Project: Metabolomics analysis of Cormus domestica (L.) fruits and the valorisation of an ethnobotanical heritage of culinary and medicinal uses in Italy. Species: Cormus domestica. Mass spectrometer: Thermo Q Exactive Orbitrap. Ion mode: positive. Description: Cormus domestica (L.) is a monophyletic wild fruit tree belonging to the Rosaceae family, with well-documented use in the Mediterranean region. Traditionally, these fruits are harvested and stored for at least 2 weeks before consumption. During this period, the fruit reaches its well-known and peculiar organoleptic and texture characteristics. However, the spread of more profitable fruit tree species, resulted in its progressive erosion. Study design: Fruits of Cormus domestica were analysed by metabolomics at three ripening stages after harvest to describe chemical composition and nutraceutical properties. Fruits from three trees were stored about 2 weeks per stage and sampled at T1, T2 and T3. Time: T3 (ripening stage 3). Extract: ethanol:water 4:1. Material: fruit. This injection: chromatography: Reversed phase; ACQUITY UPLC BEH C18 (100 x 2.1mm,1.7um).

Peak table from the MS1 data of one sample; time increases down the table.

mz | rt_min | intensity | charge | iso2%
658.5092 | 10.50 | 1.6e6 | - | -
195.1224 | 10.50 | 1.1e6 | - | -
482.4046 | 10.51 | 4.8e6 | 1 | -
438.3784 | 10.51 | 4.7e6 | 1 | -
277.2135 | 10.51 | 2.3e6 | 1 | -
433.3647 | 10.51 | 3.2e6 | 1 | -
586.3087 | 10.51 | 2.3e6 | 1 | -
326.2453 | 10.51 | 1.3e6 | 1 | -
267.6467 | 10.52 | 6.4e6 | 2 | -
580.2916 | 10.52 | 9.7e5 | - | -
246.6231 | 10.52 | 2.6e6 | 2 | -
262.6363 | 10.52 | 1.2e6 | - | -
498.2561 | 10.53 | 2.2e6 | - | -
352.2155 | 10.53 | 2.7e6 | - | -
461.3596 | 10.53 | 1.3e6 | 1 | -
358.2323 | 10.53 | 9.9e5 | - | -
325.2347 | 10.53 | 9.2e5 | - | -
337.2709 | 10.54 | 8.5e6 | 1 | -
297.2785 | 10.54 | 2.6e6 | 1 | -
306.2190 | 10.54 | 2.1e6 | - | -
557.5012 | 10.54 | 1.2e6 | - | -
313.3210 | 10.54 | 9.6e5 | - | -
481.3130 | 10.54 | 2.3e6 | 1 | -
620.4416 | 10.55 | 9.5e5 | - | -
441.2819 | 10.56 | 1.7e6 | 1 | -
337.3072 | 10.56 | 1.2e6 | - | -
135.0321 | 10.57 | 5.0e6 | - | -
353.3410 | 10.57 | 1.7e6 | 1 | -
522.3549 | 10.59 | 7.8e6 | 1 | 6
544.3368 | 10.59 | 6.3e6 | 1 | 6
280.6546 | 10.59 | 3.4e6 | 2 | -
351.2502 | 10.59 | 2.4e6 | - | -
480.3079 | 10.60 | 1.2e6 | - | -
306.2788 | 10.62 | 2.8e6 | 1 | -
339.2503 | 10.62 | 1.3e6 | - | -
328.2607 | 10.62 | 8.2e6 | 1 | -
311.2554 | 10.62 | 6.1e6 | 1 | -
191.1791 | 10.63 | 2.4e6 | 1 | -
681.4540 | 10.63 | 1.8e6 | 1 | -
282.2213 | 10.63 | 1.7e6 | 1 | -
501.3307 | 10.63 | 1.7e6 | 1 | -
368.4247 | 10.63 | 1.5e6 | 1 | -
417.2970 | 10.63 | 1.3e6 | 1 | -
725.4804 | 10.63 | 1.2e6 | 1 | -
479.3490 | 10.63 | 5.2e6 | 1 | -
549.3755 | 10.64 | 4.2e6 | 1 | -
505.3493 | 10.64 | 4.0e6 | 1 | -
593.4017 | 10.64 | 3.6e6 | 1 | -
461.3231 | 10.64 | 3.4e6 | 1 | -
637.4278 | 10.64 | 2.5e6 | 1 | -
544.4202 | 10.64 | 1.3e6 | 1 | -
588.4464 | 10.64 | 1.2e6 | 1 | -
632.4728 | 10.64 | 1.0e6 | 1 | -
500.3942 | 10.64 | 9.1e5 | - | -
340.2155 | 10.64 | 7.0e6 | 1 | -
294.2191 | 10.64 | 3.4e6 | 1 | -
511.5192 | 10.64 | 3.1e6 | 1 | -
346.2324 | 10.64 | 1.5e6 | - | -
372.2413 | 10.64 | 1.2e6 | - | -
396.2081 | 10.64 | 1.1e6 | - | -
467.2973 | 10.64 | 1.1e6 | 1 | -
408.2029 | 10.64 | 9.0e5 | - | -
405.3334 | 10.65 | 3.9e6 | 1 | -
301.3210 | 10.65 | 2.0e6 | 1 | -
449.3596 | 10.66 | 2.5e6 | 1 | -
316.2608 | 10.66 | 1.2e6 | - | -
295.2628 | 10.66 | 1.0e6 | - | -
401.2658 | 10.66 | 2.8e6 | 1 | -
457.3669 | 10.66 | 1.4e6 | 1 | -
379.2834 | 10.67 | 1.2e6 | - | -
162.9915 | 10.67 | 9.9e5 | - | -
445.3646 | 10.68 | 2.5e6 | 1 | -
325.2710 | 10.68 | 5.3e6 | 1 | -
220.9342 | 10.68 | 2.8e6 | - | -
633.4535 | 10.68 | 1.7e6 | - | -
628.4983 | 10.68 | 1.0e6 | 1 | -
481.2471 | 10.68 | 1.0e6 | - | -
165.0606 | 10.69 | 5.3e6 | - | -
152.9469 | 10.69 | 1.9e6 | - | -
184.9731 | 10.69 | 1.7e6 | - | -
313.2731 | 10.69 | 1.4e6 | 1 | -
584.4722 | 10.69 | 1.2e6 | - | -
244.9008 | 10.69 | 1.1e6 | - | -
151.0962 | 10.69 | 9.0e5 | - | -
540.4461 | 10.69 | 2.0e6 | 1 | -
408.3680 | 10.69 | 1.9e6 | - | -
452.3938 | 10.69 | 1.9e6 | - | -
496.4199 | 10.69 | 1.8e6 | 1 | -
348.2867 | 10.69 | 9.4e5 | - | -
501.3755 | 10.70 | 5.4e6 | 1 | -
364.3419 | 10.70 | 1.0e6 | - | -
457.3493 | 10.70 | 8.6e6 | 1 | 7
88.1119 | 10.70 | 7.4e6 | - | -
268.2633 | 10.70 | 6.4e6 | 1 | -
290.2449 | 10.70 | 4.4e6 | - | -
104.1068 | 10.70 | 1.2e6 | - | -
350.2531 | 10.71 | 3.8e6 | 1 | -
382.2792 | 10.71 | 3.3e6 | - | -
589.4273 | 10.71 | 3.0e6 | - | -
583.0256 | 10.71 | 2.4e6 | - | -
502.2060 | 10.71 | 2.0e6 | - | -
384.2045 | 10.71 | 1.8e6 | - | -
184.1694 | 10.71 | 9.8e5 | - | -
382.2031 | 10.72 | 4.0e6 | - | -
440.2354 | 10.72 | 3.9e6 | 1 | -
484.3244 | 10.72 | 2.1e6 | - | -
325.3216 | 10.72 | 1.9e6 | - | -
226.2162 | 10.72 | 1.4e6 | - | -
458.1849 | 10.72 | 1.2e6 | - | -
677.4791 | 10.72 | 1.2e6 | 1 | -
663.4760 | 10.72 | 1.1e6 | - | -
386.1995 | 10.72 | 1.0e6 | - | -
647.5023 | 10.72 | 5.6e6 | 1 | -
313.3204 | 10.72 | 5.4e6 | 1 | -
441.8880 | 10.72 | 5.3e6 | 2 | -
361.2348 | 10.72 | 4.3e6 | 1 | -
76.0639 | 10.72 | 4.0e6 | - | -
70.5685 | 10.72 | 3.6e6 | - | -
434.2184 | 10.72 | 3.5e6 | 1 | -
671.4685 | 10.72 | 2.2e6 | 1 | 63
582.5236 | 10.72 | 2.0e6 | - | -
73.2394 | 10.72 | 1.9e6 | - | -
383.2042 | 10.72 | 1.9e6 | - | -
212.2006 | 10.72 | 1.7e6 | - | -
723.6611 | 10.72 | 1.6e6 | - | -
574.5352 | 10.72 | 1.4e6 | - | -
114.0912 | 10.72 | 1.2e6 | - | -
723.1587 | 10.72 | 1.1e6 | - | -
314.3048 | 10.72 | 1.0e6 | - | -
142.1224 | 10.72 | 9.1e5 | - | -
76.3148 | 10.72 | 9.0e5 | - | -
70.8193 | 10.72 | 9.0e5 | - | -
247.2418 | 10.73 | 5.5e6 | 1 | -
301.2523 | 10.73 | 5.2e6 | 2 | -
394.1927 | 10.73 | 3.8e6 | 1 | -
356.2792 | 10.73 | 3.4e6 | 1 | -
249.1849 | 10.73 | 2.5e6 | 1 | -
631.5250 | 10.73 | 1.7e6 | 1 | -
198.1849 | 10.73 | 1.7e6 | - | -
381.2071 | 10.73 | 1.6e6 | - | -
800.6142 | 10.73 | 1.6e6 | - | -
437.3411 | 10.73 | 1.2e6 | - | -
352.2511 | 10.73 | 1.1e6 | - | -
362.2193 | 10.73 | 9.0e5 | - | -
293.2468 | 10.73 | 8.9e5 | - | -
341.3527 | 10.73 | 4.1e6 | 1 | -
545.4014 | 10.73 | 3.7e6 | 1 | -
519.3436 | 10.73 | 3.6e6 | 1 | -
338.1988 | 10.73 | 1.1e6 | - | -
475.3746 | 10.73 | 1.1e6 | - | -
590.4305 | 10.74 | 9.2e5 | - | -
447.3438 | 10.74 | 2.0e6 | - | -
347.2555 | 10.74 | 1.9e6 | - | -
415.2360 | 10.75 | 2.1e6 | - | -
331.2840 | 10.75 | 2.0e6 | - | -
421.2532 | 10.75 | 1.9e6 | - | -
339.2886 | 10.75 | 1.7e6 | - | -
634.5373 | 10.75 | 1.4e6 | 1 | -
357.2993 | 10.75 | 1.3e6 | - | -
313.2728 | 10.75 | 1.1e6 | - | -
573.5322 | 10.76 | 1.3e6 | - | -
369.2398 | 10.76 | 1.1e6 | - | -
354.2312 | 10.77 | 1.2e6 | - | -
149.0230 | 10.77 | 1.4e6 | - | -
162.9915 | 10.78 | 1.0e6 | - | -
325.2111 | 10.79 | 2.3e6 | 1 | -
319.1943 | 10.79 | 1.3e6 | 1 | -
249.1846 | 10.80 | 6.3e6 | 1 | -
361.2345 | 10.80 | 4.7e6 | 1 | -
356.2788 | 10.80 | 2.2e6 | 1 | -
384.3103 | 10.80 | 1.3e6 | 1 | -
343.1607 | 10.80 | 9.0e5 | - | -
135.0802 | 10.80 | 8.9e5 | - | -
483.3803 | 10.80 | 1.8e6 | 1 | -
265.1796 | 10.80 | 1.2e6 | - | -
400.3048 | 10.80 | 1.1e6 | - | -
339.2885 | 10.81 | 9.5e5 | - | -
308.2944 | 10.82 | 6.1e6 | 1 | -
325.2710 | 10.82 | 3.3e6 | 1 | -
466.5340 | 10.82 | 2.4e6 | 1 | -
357.2994 | 10.82 | 2.2e6 | 1 | -
395.2553 | 10.82 | 1.9e6 | 1 | -
374.3260 | 10.82 | 1.7e6 | 1 | -
441.2518 | 10.82 | 1.6e6 | 1 | -
447.2688 | 10.82 | 1.5e6 | 1 | -
141.9583 | 10.82 | 1.3e6 | - | -
369.2970 | 10.82 | 3.5e6 | - | -
337.2708 | 10.82 | 1.2e6 | - | -
292.2608 | 10.83 | 3.5e6 | - | -
270.2788 | 10.83 | 2.7e6 | 1 | -
509.3597 | 10.83 | 1.6e6 | 1 | -
408.3080 | 10.84 | 3.7e6 | 1 | -
228.1955 | 10.84 | 2.2e6 | - | -
250.1775 | 10.84 | 1.7e6 | - | -
104.1068 | 10.86 | 4.3e6 | - | -
475.4118 | 10.86 | 1.2e6 | 1 | -
546.3525 | 10.86 | 9.6e5 | - | -
524.3708 | 10.86 | 9.6e5 | - | -
73.0647 | 10.87 | 7.2e6 | - | -
406.3286 | 10.87 | 1.9e6 | 1 | -
595.2851 | 10.87 | 1.1e6 | 1 | -
377.2115 | 10.88 | 1.1e6 | - | -
296.2946 | 10.88 | 5.6e6 | 1 | -
305.2448 | 10.89 | 1.2e6 | - | -
323.2554 | 10.89 | 1.8e6 | 1 | -
408.3078 | 10.91 | 1.7e6 | 1 | -
228.1955 | 10.91 | 1.0e6 | - | -
250.1774 | 10.91 | 9.9e5 | - | -
339.2867 | 10.91 | 9.8e5 | - | -
406.2524 | 10.91 | 1.0e6 | - | -
379.3178 | 10.92 | 5.7e6 | 1 | -
367.2814 | 10.92 | 1.3e6 | - | -
149.0230 | 10.92 | 1.5e6 | - | -
306.2764 | 10.93 | 3.5e6 | - | -
284.2945 | 10.93 | 3.3e6 | - | -
417.3696 | 10.93 | 1.8e6 | 1 | -
349.2709 | 10.95 | 1.5e6 | 1 | -
408.3467 | 10.95 | 1.3e6 | - | -
429.2760 | 10.96 | 1.5e6 | 1 | -
625.5871 | 10.96 | 1.4e6 | 1 | -
327.2204 | 10.97 | 2.4e6 | 1 | -
341.2000 | 10.97 | 1.3e6 | - | -
447.3804 | 10.97 | 1.1e6 | 1 | -
204.0557 | 10.99 | 3.9e6 | - | -
284.2946 | 10.99 | 7.8e6 | 1 | -
508.5810 | 11.00 | 1.6e6 | 1 | -
381.2972 | 11.01 | 1.8e6 | - | -
389.1967 | 11.01 | 9.1e5 | - | -
149.0229 | 11.01 | 6.8e6 | - | -
367.2153 | 11.01 | 1.7e6 | 1 | 23
321.2096 | 11.01 | 1.3e6 | - | -
353.2360 | 11.02 | 2.2e6 | - | -
167.0329 | 11.02 | 1.3e6 | - | -
141.9583 | 11.02 | 1.1e6 | - | -
422.3261 | 11.02 | 2.9e6 | 1 | -
121.0282 | 11.02 | 2.2e6 | - | -
819.5169 | 11.02 | 1.3e6 | 1 | -
478.3883 | 11.02 | 1.2e6 | 1 | -
89.2798 | 11.02 | 1.1e6 | - | -
89.2816 | 11.02 | 1.1e6 | - | -
181.0493 | 11.03 | 8.6e6 | 1 | -
464.3729 | 11.03 | 8.5e6 | 1 | 8
310.3102 | 11.03 | 7.6e6 | 1 | -
332.2921 | 11.03 | 7.3e6 | 1 | -
475.2360 | 11.03 | 5.9e6 | 1 | -
279.1589 | 11.03 | 5.7e6 | 1 | -
499.2026 | 11.03 | 2.0e6 | 1 | 58
167.0335 | 11.03 | 1.7e6 | - | -
507.2624 | 11.03 | 1.7e6 | - | -
103.3152 | 11.03 | 1.5e6 | - | -
549.2404 | 11.03 | 1.4e6 | 1 | -
410.2576 | 11.03 | 1.3e6 | - | -
466.3518 | 11.03 | 1.2e6 | - | -
491.2846 | 11.03 | 1.1e6 | 1 | -
459.2579 | 11.03 | 9.9e5 | 1 | -
798.5873 | 11.03 | 9.5e5 | 1 | -
491.2087 | 11.03 | 8.9e5 | - | -
71.0855 | 11.04 | 1.5e6 | - | -
113.1322 | 11.04 | 1.5e6 | - | -
432.3679 | 11.04 | 4.1e6 | 1 | -
402.3578 | 11.04 | 3.0e6 | - | -
400.3415 | 11.04 | 2.6e6 | 1 | -
147.0648 | 11.04 | 2.1e6 | - | -
143.0699 | 11.04 | 1.4e6 | - | -
71.0844 | 11.04 | 9.5e5 | - | -
455.2675 | 11.05 | 6.9e6 | 1 | -
430.3886 | 11.05 | 4.4e6 | 1 | -
259.1902 | 11.05 | 3.7e6 | 1 | -
129.0545 | 11.05 | 2.9e6 | - | -
479.2338 | 11.05 | 1.9e6 | 1 | 52
175.0963 | 11.05 | 1.1e6 | - | -
529.2717 | 11.05 | 1.1e6 | - | -
487.2932 | 11.05 | 1.0e6 | - | -
409.2710 | 11.05 | 7.8e6 | 1 | 7
439.2898 | 11.05 | 1.4e6 | 1 | -
98.3231 | 11.05 | 1.4e6 | - | -
273.2058 | 11.05 | 1.3e6 | - | -
101.0596 | 11.05 | 1.2e6 | - | -
390.2889 | 11.05 | 1.1e6 | - | -
737.5168 | 11.06 | 1.5e6 | 1 | -
693.4908 | 11.07 | 2.0e6 | 1 | -
649.4646 | 11.08 | 3.0e6 | 1 | -
605.4382 | 11.08 | 4.7e6 | 1 | 8
473.3597 | 11.08 | 2.0e6 | 1 | -
600.4832 | 11.08 | 9.3e5 | - | -
162.9915 | 11.08 | 9.0e5 | - | -
561.4122 | 11.09 | 4.7e6 | 1 | -
517.3859 | 11.09 | 4.4e6 | 1 | -
338.3414 | 11.10 | 1.6e6 | - | -
861.5479 | 11.10 | 1.1e6 | 1 | -
841.5791 | 11.10 | 9.9e5 | 1 | -
539.2586 | 11.10 | 9.7e5 | - | -
449.2891 | 11.11 | 6.5e6 | 1 | 5
487.2451 | 11.11 | 1.2e6 | 1 | -
536.6123 | 11.11 | 2.1e6 | 1 | -
338.2838 | 11.11 | 1.3e6 | - | -
141.9583 | 11.11 | 1.2e6 | - | -
317.2448 | 11.12 | 9.2e5 | - | -
668.6179 | 11.14 | 1.2e6 | 1 | -
162.9915 | 11.15 | 9.0e5 | - | -
225.0341 | 11.18 | 1.1e6 | - | -
324.3258 | 11.19 | 4.2e6 | 1 | -
346.3077 | 11.19 | 3.9e6 | 1 | -
201.0367 | 11.21 | 1.1e6 | - | -
563.3912 | 11.21 | 9.0e5 | - | -
149.0230 | 11.22 | 2.4e6 | - | -
141.9583 | 11.22 | 1.1e6 | - | -
162.9915 | 11.24 | 9.5e5 | - | -
350.3414 | 11.25 | 1.4e6 | 1 | -
372.3226 | 11.25 | 1.2e6 | - | -
141.9583 | 11.25 | 1.0e6 | - | -
149.0230 | 11.25 | 2.1e6 | - | -
312.3258 | 11.25 | 2.0e6 | 1 | -
334.3077 | 11.25 | 1.7e6 | - | -
419.3147 | 11.26 | 8.1e6 | 1 | 4
355.2518 | 11.27 | 9.6e5 | - | -
553.4070 | 11.27 | 1.3e6 | - | -
457.2709 | 11.28 | 1.9e6 | 1 | -
478.3885 | 11.28 | 2.1e6 | 1 | -
464.3730 | 11.28 | 1.7e6 | 1 | -
141.9583 | 11.29 | 1.1e6 | - | -
579.4224 | 11.31 | 1.9e6 | 1 | -
376.2972 | 11.31 | 1.2e6 | 1 | -
441.3722 | 11.31 | 1.5e6 | 1 | -
162.9915 | 11.34 | 1.0e6 | - | -
455.3125 | 11.35 | 3.4e6 | 1 | -
141.9583 | 11.36 | 1.1e6 | - | -
185.0418 | 11.38 | 7.0e6 | - | -
141.9582 | 11.38 | 1.2e6 | - | -
141.9583 | 11.41 | 1.1e6 | - | -
141.9583 | 11.44 | 9.9e5 | - | -
905.7557 | 11.45 | 1.1e6 | - | -
149.0230 | 11.45 | 1.9e6 | - | -
304.2997 | 11.46 | 1.2e6 | - | -
162.9914 | 11.46 | 9.7e5 | - | -
141.9584 | 11.48 | 1.2e6 | - | -
444.4043 | 11.49 | 1.5e6 | 1 | -
427.3778 | 11.49 | 6.2e6 | 1 | -
465.3337 | 11.49 | 2.4e6 | 1 | -
472.4356 | 11.49 | 1.5e6 | 1 | -
352.3570 | 11.50 | 2.4e6 | 1 | -
374.3390 | 11.50 | 2.0e6 | 1 | -
536.1649 | 11.51 | 1.9e6 | 1 | 23
162.9915 | 11.52 | 1.1e6 | - | -
469.3283 | 11.54 | 3.7e6 | 1 | -
447.3441 | 11.54 | 3.4e6 | 1 | -
427.3778 | 11.57 | 3.1e6 | 1 | -
394.3462 | 11.57 | 3.0e6 | 1 | -
465.3335 | 11.57 | 1.4e6 | - | -
162.9915 | 11.57 | 9.4e5 | - | -
149.0230 | 11.59 | 1.7e6 | - | -
441.3333 | 11.60 | 2.4e6 | 1 | -
368.3882 | 11.62 | 1.8e6 | 1 | -
390.3702 | 11.62 | 1.3e6 | - | -
162.9915 | 11.62 | 9.7e5 | - | -
141.9583 | 11.64 | 1.3e6 | - | -
149.0230 | 11.67 | 1.9e6 | - | -
469.3284 | 11.72 | 1.6e6 | 1 | -
610.1837 | 11.74 | 5.0e6 | 1 | 40
615.1388 | 11.75 | 1.2e6 | - | -
304.2996 | 11.77 | 1.4e6 | - | -
631.5742 | 11.79 | 1.4e6 | 1 | -
162.9915 | 11.80 | 9.8e5 | - | -
141.9583 | 11.83 | 9.5e5 | - | -
862.6602 | 11.84 | 1.6e6 | - | -
149.0066 | 11.85 | 9.0e5 | - | -
657.5057 | 11.86 | 1.2e6 | 1 | -
861.6568 | 11.87 | 2.9e6 | - | -
141.9584 | 11.90 | 1.0e6 | - | -
684.2023 | 11.95 | 2.4e6 | 1 | 50
917.6984 | 11.98 | 3.4e6 | 1 | 26
162.9915 | 11.98 | 1.0e6 | - | -
149.0062 | 11.98 | 9.5e5 | - | -
141.9584 | 11.99 | 1.2e6 | - | -
897.7726 | 12.00 | 1.2e6 | - | -
325.2029 | 12.02 | 9.2e5 | - | -
637.3681 | 12.03 | 7.3e6 | 1 | 7
585.3547 | 12.03 | 4.6e6 | 1 | 11
620.4879 | 12.03 | 3.0e6 | 1 | -
305.1383 | 12.03 | 2.4e6 | 1 | -
896.7689 | 12.03 | 1.9e6 | - | -
225.0392 | 12.03 | 1.9e6 | - | -
959.6564 | 12.03 | 1.1e6 | 1 | -
655.3179 | 12.03 | 1.0e6 | 1 | 54
165.0181 | 12.03 | 1.0e6 | - | -
879.7360 | 12.03 | 9.4e5 | - | -
592.4566 | 12.03 | 6.6e6 | 1 | 9
631.3508 | 12.03 | 1.8e6 | 1 | -
193.0129 | 12.03 | 1.5e6 | - | -
705.3556 | 12.03 | 1.5e6 | 1 | -
337.1641 | 12.03 | 1.5e6 | 1 | -
341.2159 | 12.03 | 1.2e6 | 2 | -
578.4414 | 12.03 | 1.0e6 | - | -
207.0286 | 12.03 | 9.8e5 | - | -
1043.7875 | 12.05 | 1.6e6 | 1 | 26
492.4407 | 12.05 | 3.0e6 | 1 | -
475.4140 | 12.05 | 1.5e6 | 1 | -
520.4719 | 12.05 | 1.1e6 | 1 | -
685.4349 | 12.06 | 8.1e6 | 1 | 12
663.4529 | 12.06 | 3.9e6 | 1 | 12
